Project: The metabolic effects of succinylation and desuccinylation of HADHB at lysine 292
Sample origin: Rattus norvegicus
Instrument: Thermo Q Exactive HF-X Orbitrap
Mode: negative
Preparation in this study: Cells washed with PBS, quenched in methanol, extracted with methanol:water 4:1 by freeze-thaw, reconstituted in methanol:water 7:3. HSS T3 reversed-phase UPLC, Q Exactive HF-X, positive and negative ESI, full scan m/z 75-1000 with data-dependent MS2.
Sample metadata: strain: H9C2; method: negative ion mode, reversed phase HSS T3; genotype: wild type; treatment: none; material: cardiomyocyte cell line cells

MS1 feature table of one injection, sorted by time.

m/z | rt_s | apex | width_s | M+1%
247.2182 | 390 | 1.8e6 | 9 | -
267.1601 | 390 | 1.5e6 | 16 | -
277.1444 | 390 | 1.4e6 | 16 | -
425.0519 | 390 | 1.2e6 | 8 | -
943.5752 | 390 | 1.2e6 | 6 | -
267.1962 | 390 | 1.2e6 | 11 | -
233.1035 | 390 | 9.0e5 | 4 | -
611.2414 | 390 | 6.3e5 | 7 | -
209.1539 | 390 | 5.8e5 | 7 | -
846.6123 | 391 | 1.8e6 | 4 | -
241.1441 | 391 | 1.7e6 | 7 | -
297.2424 | 391 | 1.3e6 | 34 | -
398.2649 | 391 | 1.3e6 | 5 | -
295.2634 | 391 | 1.2e6 | 12 | -
243.0096 | 391 | 1.2e6 | 30 | -
301.0157 | 391 | 1.1e6 | 4 | -
469.2925 | 391 | 1.0e6 | 19 | -
740.5227 | 391 | 9.8e5 | 10 | -
251.1130 | 391 | 7.7e5 | 6 | -
129.0908 | 391 | 6.7e5 | 10 | -
762.5148 | 391 | 6.7e5 | 6 | -
167.0195 | 391 | 2.4e6 | 9 | -
197.0960 | 391 | 1.7e6 | 4 | -
343.2852 | 391 | 8.0e5 | 7 | -
391.0746 | 391 | 5.9e5 | 5 | -
287.1870 | 392 | 2.7e6 | 13 | -
610.2453 | 392 | 2.2e6 | 8 | -
235.1690 | 392 | 2.0e6 | 5 | -
138.0807 | 392 | 1.5e6 | 7 | -
664.4572 | 392 | 9.2e5 | 6 | -
434.3210 | 392 | 7.4e5 | 5 | -
112.5644 | 392 | 7.0e5 | 6 | -
263.1645 | 393 | 5.2e6 | 6 | -
413.1969 | 393 | 2.4e6 | 5 | -
539.3105 | 393 | 1.3e6 | 5 | -
181.1591 | 393 | 1.2e6 | 7 | -
138.0871 | 393 | 1.0e6 | 8 | -
219.1388 | 393 | 9.5e5 | 4 | -
169.0859 | 393 | 8.3e5 | 9 | -
231.1598 | 394 | 5.7e6 | 5 | -
